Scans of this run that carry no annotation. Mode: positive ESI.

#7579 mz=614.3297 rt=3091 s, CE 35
ProductMz  int
597.0232  1000
596.0034  708
594.3622  275
593.0974  141
583.4643  131
573.0676  154
571.0616  185
569.3007  80
557.5021  91
542.2429  350
521.1696  78
509.9740  199
503.1425  158
449.1599  75
437.1161  146
405.2875  113
369.0262  68
309.3068  176
290.8829  510
283.9590  139
264.9445  76
193.9660  86

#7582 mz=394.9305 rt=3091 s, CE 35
ProductMz  int
377.4509  1000
376.4646  693
359.2505  162
351.2760  88
348.7798  80
339.2400  182
336.2856  129
321.1009  95
308.6967  72
296.3163  80
292.9739  73
291.7681  90
283.3415  81
269.3064  77
266.0519  70
265.3194  87
255.3176  90
239.2653  243
225.2464  71
173.1978  94
171.1167  88
145.1568  142

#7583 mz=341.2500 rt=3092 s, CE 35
ProductMz  int
323.2121  1000
313.3149  77
312.3892  203
305.1398  40
300.3436  12
295.0147  22
283.2418  12
253.2496  16
247.1559  51
245.2962  20
217.1819  22
211.2398  15
203.2031  14
187.1516  15
173.1082  20
161.0819  14
155.1137  11
149.1810  18
146.9225  21
135.0289  36
115.8651  16
109.0649  22

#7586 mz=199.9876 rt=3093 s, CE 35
ProductMz  int
182.0574  20
158.8720  1000
98.0143  14
84.0176  14

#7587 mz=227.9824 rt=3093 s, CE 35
ProductMz  int
218.8426  27
215.8913  43
211.0794  28
209.9273  66
209.1758  64
207.2216  12
200.2153  34
192.1313  18
191.1447  16
186.9503  1000
183.9333  17
181.8017  38
170.0453  56
168.9508  11
165.9622  26
155.0310  33
153.0636  16
116.0636  28
109.0011  12
94.9640  27
81.0471  13
78.0463  20

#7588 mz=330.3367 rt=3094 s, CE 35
ProductMz  int
313.1950  46
312.3821  1000
309.3030  11
288.9352  92
284.1469  15
274.1473  10
106.0714  53
102.1358  46

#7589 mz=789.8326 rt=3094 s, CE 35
ProductMz  int
772.0189  730
771.2641  352
768.7261  259
762.8959  580
757.2933  1000
754.2109  127
747.4243  377
746.6232  166
716.2632  292
700.2800  629
675.1360  354
634.6057  432
602.6160  183
518.7476  325
491.3327  464
398.8068  199
287.9444  168
287.3403  127
281.1455  201

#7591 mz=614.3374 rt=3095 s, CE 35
ProductMz  int
606.5818  239
597.2940  576
596.5767  1000
595.7823  505
591.4355  70
569.5750  174
556.0530  130
553.5015  94
552.8561  97
531.5245  275
509.1475  75
500.5253  105
493.0009  268
464.5327  97
443.4034  127
374.7274  284
359.0988  184
357.4238  135
309.3024  109
299.9532  126
268.2390  128
264.7158  99

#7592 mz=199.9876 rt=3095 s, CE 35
ProductMz  int
182.0843  17
181.1026  13
158.8358  1000
113.8887  11
98.0519  13
84.0312  13

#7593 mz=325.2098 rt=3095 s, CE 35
ProductMz  int
307.3446  95
306.3605  14
297.0679  13
283.7214  16
269.2625  1000
268.1227  839
213.1061  27
212.1466  26

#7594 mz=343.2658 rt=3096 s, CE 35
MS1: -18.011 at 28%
ProductMz  int
325.3977  1000
307.1197  42
304.2679  14
301.9308  61
296.3646  34
287.0701  16
282.3550  58
254.2131  13
247.2085  11
160.9764  11
133.1410  11

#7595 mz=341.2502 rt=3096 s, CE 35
ProductMz  int
325.1977  14
324.3330  28
323.3375  1000
312.3353  207
305.1437  27
299.6921  58
295.3462  28
285.0614  42
253.0706  15
247.1874  41
231.1708  14
217.1989  13
203.2471  22
161.0794  16
157.0811  18
147.1004  23
135.1434  41
123.1232  25
121.1316  31
116.0873  17
109.0835  18
107.0326  15

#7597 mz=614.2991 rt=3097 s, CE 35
ProductMz  int
599.6721  226
597.0872  1000
596.3099  837
595.4783  938
587.2350  437
582.7974  526
581.3755  104
579.0915  269
568.4395  320
567.7541  315
552.8070  153
521.2783  122
517.3514  132
514.2921  108
479.2082  236
446.8638  119
403.3990  251
371.3610  179
342.7445  442
323.1428  292
279.3431  176
265.0857  135

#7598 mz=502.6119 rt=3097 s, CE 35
ProductMz  int
494.0735  34
488.5911  89
487.1597  50
485.2433  1000
484.1272  415
470.6898  38
461.0927  75
460.4695  63
459.3785  115
456.1579  171
447.0699  44
442.8668  58
441.0360  42
439.1333  40
421.0396  78
397.2786  97
359.3609  70
357.0696  38
320.2834  58
242.8092  88
233.1468  53
187.0555  58

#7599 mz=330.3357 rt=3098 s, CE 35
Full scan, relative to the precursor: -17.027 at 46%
ProductMz  int
313.1814  45
312.3339  1000
289.0806  76
286.3509  62
284.1166  22
270.2440  16
267.2537  15
106.1287  46
102.0493  37

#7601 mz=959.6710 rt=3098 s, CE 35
ProductMz  int
941.0803  1000
923.3701  446
917.4490  937
913.6011  444
899.7300  186
863.3981  169
853.6118  237
822.2723  146
776.3000  73
775.5809  185
360.2108  547

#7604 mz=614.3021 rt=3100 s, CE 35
ProductMz  int
601.6842  123
599.3271  80
597.3871  432
596.4619  1000
595.6989  532
590.5355  127
577.7490  155
575.2186  105
573.8282  140
572.7119  122
571.7051  102
568.0366  554
509.5312  86
497.4913  97
445.6754  138
387.4638  72
375.3167  76
369.3781  114
322.7949  132
307.3202  105
303.3366  95
288.1193  81

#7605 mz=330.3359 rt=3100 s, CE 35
ProductMz  int
324.0163  63
320.7189  49
313.2510  279
311.3252  209
310.1292  82
299.8935  45
289.2135  1000
287.3132  49
284.2487  326
272.2261  44
270.1616  138
267.2908  86
261.1743  40
259.1993  108
254.0035  132
231.2081  72
225.0269  62
201.0815  42
144.0752  37
118.0648  40
105.9974  699
102.0612  663

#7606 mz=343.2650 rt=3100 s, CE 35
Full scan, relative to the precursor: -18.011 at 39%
ProductMz  int
325.3224  1000
314.3817  606
307.2732  56
301.9318  22
301.2769  17
299.3571  14
296.2677  24
268.8080  18
151.0370  11

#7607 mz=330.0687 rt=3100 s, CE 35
ProductMz  int
312.3467  1000
301.7076  16
289.2123  64
286.3536  52
283.6985  22
269.2321  11
268.2922  30
106.0221  61
102.0577  32

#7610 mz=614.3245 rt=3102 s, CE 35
ProductMz  int
607.2431  197
602.2357  301
599.4280  242
597.4385  812
596.3654  1000
595.3347  706
594.0029  156
585.2825  203
579.4599  134
578.1859  554
573.0210  260
571.8754  464
567.4044  162
521.7022  134
521.0221  178
480.3024  233
464.6605  574
463.4537  187
429.8854  141
308.1332  220
307.3566  229
286.9781  230

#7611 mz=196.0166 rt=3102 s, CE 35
ProductMz  int
178.2187  107
177.1722  139
172.9514  35
166.0876  42
159.1378  25
154.8704  1000
152.9422  69
151.9823  57
151.1956  87
139.1030  154
138.0960  865
135.0371  57
134.0388  32
133.0220  25
125.0789  24
124.1009  35
123.1186  23
122.0577  23
109.9873  33
97.1325  28
89.1046  41
83.8950  21

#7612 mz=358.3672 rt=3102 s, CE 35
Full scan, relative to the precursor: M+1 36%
ProductMz  int
341.3731  1000
331.2958  11
323.3869  46
319.2641  11
318.2080  29
313.2020  44
279.2144  10
260.0675  13
164.9103  20
127.0084  12
105.9979  91
102.0299  18

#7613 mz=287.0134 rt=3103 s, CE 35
ProductMz  int
272.1891  23
269.2133  592
268.2422  1000
258.2773  105
255.0835  67
254.2048  22
246.0114  930
244.2165  24
243.1359  58
242.2187  40
240.9366  33
231.2467  45
227.0916  26
226.2262  27
225.1947  35
189.1658  23
173.0618  20
171.2171  57
168.9352  52
160.9778  30
155.0472  33
149.0018  27

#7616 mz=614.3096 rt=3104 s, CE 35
ProductMz  int
597.6140  273
596.9841  660
595.9700  1000
586.0070  125
578.6901  183
577.0291  243
572.1954  124
569.6608  166
568.3499  241
535.6170  117
523.4050  81
514.6863  147
509.4044  193
496.5479  89
465.7195  274
464.5233  134
445.8544  105
441.4975  151
386.1785  125
346.9932  134
327.3668  413
287.1240  211

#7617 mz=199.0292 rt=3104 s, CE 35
ProductMz  int
181.1108  103
180.1461  70
171.1288  47
163.1987  49
157.9106  1000
128.0034  95
125.0880  52
121.0356  186
114.1327  86
111.0747  122
108.9869  48
106.9838  159
100.0127  94
96.9971  222
95.0794  142
93.0306  117
85.9584  73
83.0415  253
80.9468  122
79.0271  58
72.0873  70
69.0632  142

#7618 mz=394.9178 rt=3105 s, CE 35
ProductMz  int
377.3550  1000
376.3159  469
375.3280  79
365.3032  43
359.2457  124
358.2469  71
351.2821  74
349.3809  84
337.2866  38
331.9702  43
312.6846  44
311.1419  33
297.2415  41
293.0760  55
291.0717  35
283.1278  37
255.2124  148
240.2406  54
229.0807  48
216.2558  57
192.9539  32
142.0377  38

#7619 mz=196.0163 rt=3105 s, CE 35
ProductMz  int
184.0801  60
181.0986  15
178.0447  94
177.0303  73
172.8776  22
168.1914  30
164.9361  17
163.0870  22
158.9019  18
154.9361  828
153.1179  65
152.0438  77
151.0050  68
150.0602  60
149.0265  31
138.9825  161
137.9992  1000
135.0354  18
132.9500  35
111.0812  16
110.0353  23
89.0750  62

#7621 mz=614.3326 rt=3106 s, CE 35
ProductMz  int
605.4047  85
597.3234  1000
596.3516  799
595.7325  662
583.8768  166
581.3560  113
578.7366  198
555.2496  86
553.0888  358
538.5168  85
533.0397  126
524.0059  143
475.0162  243
445.3252  583
398.8485  221
374.9594  84
372.4561  116
309.1040  141
287.3440  166
281.2925  116
243.0192  92
221.0459  339

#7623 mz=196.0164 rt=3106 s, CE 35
ProductMz  int
178.8755  34
178.1790  148
177.0367  121
168.0724  28
167.2029  33
164.0676  18
163.1589  43
154.9250  1000
152.9036  69
152.0285  124
150.9578  85
139.0303  213
138.0135  998
136.0772  34
135.0697  23
133.1131  51
125.0820  28
124.1550  21
111.0186  37
109.9835  23
94.9546  32
79.0289  21

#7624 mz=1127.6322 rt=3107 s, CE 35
ProductMz  int
1110.6699  961
1109.9084  265
1100.9282  174
1084.2821  510
1068.8641  432
1039.8330  1000

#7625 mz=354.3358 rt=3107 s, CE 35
ProductMz  int
338.1511  31
337.2899  162
336.3322  1000
335.2391  15
319.2672  37
318.2802  43
312.8289  78
308.2741  35
284.8041  11
269.2225  16
267.0033  17
188.1026  13
102.0622  11

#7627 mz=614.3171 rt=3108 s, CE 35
ProductMz  int
597.1925  519
596.3591  1000
595.5850  964
594.1882  91
577.5797  151
572.6812  119
567.5399  124
556.0482  183
554.3449  96
553.3890  175
521.1613  261
512.7055  88
509.3375  237
464.0266  234
411.3052  105
386.4203  95
372.9992  96
371.9931  168
350.8815  96
344.9120  139
287.0062  121
191.2117  108

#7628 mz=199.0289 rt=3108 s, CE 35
ProductMz  int
181.1206  96
171.1366  37
157.9916  1000
135.1142  48
127.9615  66
125.1045  56
121.0934  157
114.0870  89
111.0845  118
109.0940  48
107.1173  131
100.0920  105
97.0779  223
95.0697  125
93.0606  108
86.0461  49
83.0856  230
80.9654  151
79.0591  43
71.0878  40
68.9722  141
67.0434  48

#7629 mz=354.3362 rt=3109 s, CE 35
ProductMz  int
351.0219  24
345.9319  10
337.2875  174
336.3485  1000
335.2092  16
330.9534  24
327.3887  24
322.0604  15
318.9554  18
318.2105  19
313.8229  16
313.0852  67
311.1749  22
310.3392  45
308.9771  31
307.8724  23
299.0451  10
267.0878  24
116.0392  15

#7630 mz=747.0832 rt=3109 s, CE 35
ProductMz  int
737.2640  120
731.8580  97
729.5797  991
728.4023  686
721.0980  447
712.8781  169
710.7642  324
702.6272  309
701.1016  1000
693.4720  179
671.3532  229
668.0053  107
666.1423  256
653.2394  196
606.4476  105
595.1195  164
547.8911  87
516.4563  507
489.3906  802
459.4051  106
436.8451  305
280.9766  84

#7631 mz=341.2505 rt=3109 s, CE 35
ProductMz  int
325.1092  25
323.3110  1000
322.6607  111
305.2841  35
299.9106  60
297.2235  31
296.2975  77
294.7157  17
283.1137  35
267.0403  13
256.3120  16
247.2748  36
245.2438  20
175.1815  14
172.8900  15
160.9884  12
146.9174  17
135.0523  20
123.1221  18
120.9864  46
109.1151  17
107.0643  31

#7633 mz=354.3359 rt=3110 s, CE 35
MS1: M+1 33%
ProductMz  int
337.2324  54
336.2673  294
335.2639  11
326.4052  1000
310.3290  16

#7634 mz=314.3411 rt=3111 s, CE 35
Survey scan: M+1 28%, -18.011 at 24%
ProductMz  int
297.0840  27
296.3610  1000
291.0413  15
278.3223  11
273.1241  55
272.1966  25
267.9554  24

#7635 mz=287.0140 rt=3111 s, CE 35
ProductMz  int
270.2524  20
269.1487  479
268.2674  1000
255.2241  51
254.1357  23
251.2333  30
245.9068  827
244.0490  41
242.9696  22
240.1709  43
225.0883  33
223.2486  25
205.2152  43
187.1306  43
174.8528  36
171.1173  45
169.0935  44
161.1163  29
156.8467  23
154.0767  42
147.0720  17
107.1364  25

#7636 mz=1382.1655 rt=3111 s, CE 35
ProductMz  int
1351.1233  1000
1345.8282  940

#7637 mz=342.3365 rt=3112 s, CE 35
ProductMz  int
334.0798  13
327.1914  11
325.3236  36
324.3462  909
321.1783  11
315.1447  12
314.3717  1000
313.2896  45
307.1461  24
306.2565  19
301.1144  75
300.2486  31
296.2753  65
288.7577  10
223.2432  12
202.2259  12

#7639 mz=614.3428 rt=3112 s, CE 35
ProductMz  int
597.1937  1000
596.4963  982
595.6168  359
592.0556  311
590.7278  343
577.8884  190
570.1894  672
568.0943  678
566.9196  213
536.4009  144
528.0652  181
525.9891  317
512.6165  420
509.5182  196
507.2554  145
462.3106  167
444.1035  304
403.2267  137
388.7805  180
288.0268  183
287.2579  144
225.1593  287

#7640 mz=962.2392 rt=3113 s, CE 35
ProductMz  int
953.8271  792
944.3748  218
942.8831  154
935.3113  350
934.5045  643
918.5382  414
917.8365  142
756.0574  1000
387.1449  351

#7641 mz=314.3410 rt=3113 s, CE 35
ProductMz  int
300.3002  13
297.2457  35
296.3607  1000
291.1558  16
283.3433  14
282.1796  12
272.7689  59
268.2025  15
251.9608  19
251.1409  16
160.0784  10

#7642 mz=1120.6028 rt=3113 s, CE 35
ProductMz  int
1097.5228  302
1087.3950  400
1022.1411  301
413.7164  1000

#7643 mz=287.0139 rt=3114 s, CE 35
ProductMz  int
270.2341  26
269.2988  664
268.3191  1000
259.2229  17
255.2496  42
251.2515  41
246.0126  570
244.1407  33
243.2696  68
227.1877  17
225.0549  48
216.8779  25
213.7998  25
195.0538  17
189.0132  24
187.1046  29
171.0725  58
169.1240  21
162.8230  27
153.9481  26
123.0964  22
119.0284  19

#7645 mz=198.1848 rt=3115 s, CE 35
ProductMz  int
180.1127  262
156.9909  483
135.0668  112
128.0203  318
125.0797  161
121.0159  524
114.0964  362
111.0753  276
109.1103  116
107.0199  488
104.9212  117
100.0714  299
96.9690  931
95.0220  490
93.0842  396
86.0591  200
83.0391  1000
81.0374  508
79.0098  302
72.0657  283
69.0172  435
67.0352  190

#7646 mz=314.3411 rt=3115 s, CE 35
ProductMz  int
296.3594  1000
291.1053  15
286.3541  505
278.8238  20
273.0017  71
270.2591  11

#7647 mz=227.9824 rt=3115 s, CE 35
ProductMz  int
218.9756  14
210.1979  78
207.2307  19
204.8131  20
200.1988  21
199.1582  10
198.2378  19
193.1725  13
186.9283  1000
185.1489  24
182.1092  15
181.0305  14
172.1473  15
171.1448  36
155.8694  12
147.0210  12
140.0764  23
138.0357  11
124.0204  11
102.0313  14
99.9288  13
94.9114  10

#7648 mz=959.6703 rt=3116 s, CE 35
ProductMz  int
942.6878  282
941.8400  632
932.7617  1000
931.5950  682
914.1426  419
912.8323  755
876.8765  956
800.7969  187
737.3009  462
715.4204  138

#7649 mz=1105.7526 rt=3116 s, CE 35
ProductMz  int
1087.6271  1000
1069.7188  988
1064.9832  238
831.8895  475
795.8152  731

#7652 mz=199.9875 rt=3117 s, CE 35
ProductMz  int
182.0747  29
181.1392  16
171.2120  12
158.8661  1000
112.0016  11
98.0827  13
84.0721  10

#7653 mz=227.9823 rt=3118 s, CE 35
ProductMz  int
219.0800  28
210.0426  62
209.1507  26
192.1565  13
191.0945  10
186.9292  1000
172.1056  12
169.9506  12
169.0697  40
140.0149  10
116.0122  11

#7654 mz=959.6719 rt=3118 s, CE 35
ProductMz  int
953.5268  104
941.0818  847
939.3171  334
938.2942  718
933.7704  313
932.2037  868
917.0568  153
913.8076  1000
912.8152  585
851.5599  503
846.4926  250
843.7657  507
841.2626  214
826.6558  297
825.5539  266
778.8130  213
728.5781  135
716.3517  439
353.4216  77

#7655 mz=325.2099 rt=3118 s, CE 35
ProductMz  int
308.3051  12
307.3241  102
297.1589  20
284.0629  28
269.1337  1000
268.1595  928
247.2698  14
213.1062  29
212.1503  28

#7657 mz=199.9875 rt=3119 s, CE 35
ProductMz  int
182.0533  24
176.7999  12
171.2229  14
158.8596  1000
83.0175  15

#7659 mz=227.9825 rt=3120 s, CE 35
ProductMz  int
219.1405  13
210.0959  76
191.1326  11
186.8539  1000
184.0738  19
169.9480  18
140.0025  33
127.0471  11
95.0826  11
71.0157  11

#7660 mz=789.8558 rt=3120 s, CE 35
ProductMz  int
772.3823  275
771.6092  1000
767.5906  318
758.6530  357
753.6786  244
746.7833  91
743.9800  302
691.6107  540
689.6062  280
685.4497  121
655.0017  496
647.9198  120
543.7127  409
497.5361  691
281.3375  152

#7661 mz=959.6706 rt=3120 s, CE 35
ProductMz  int
942.3697  230
940.9121  525
931.7170  1000
916.1691  279
913.3315  933
895.0869  243
829.2460  476
813.9427  685
677.5085  451

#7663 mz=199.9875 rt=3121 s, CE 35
ProductMz  int
182.0114  23
181.0843  19
158.9507  1000
157.8031  23
129.1405  11
122.0771  11
111.0065  12
98.0785  12

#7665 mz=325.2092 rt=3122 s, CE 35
ProductMz  int
307.3637  90
306.7522  43
297.1476  14
289.3499  14
283.6900  20
279.2789  17
269.1852  880
268.1512  1000
213.0916  29
212.1014  48
170.9790  10

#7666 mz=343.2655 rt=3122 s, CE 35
ProductMz  int
326.3841  21
325.3253  1000
307.3703  27
301.8919  40
300.6740  10
299.1397  16
268.9287  19
202.2003  33
151.0810  19
145.1886  14
137.0248  10

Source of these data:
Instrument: LTQ-FT (Thermo Fisher Scientific)
Sample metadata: blank injection
Study: LC-MS analysis of parsley
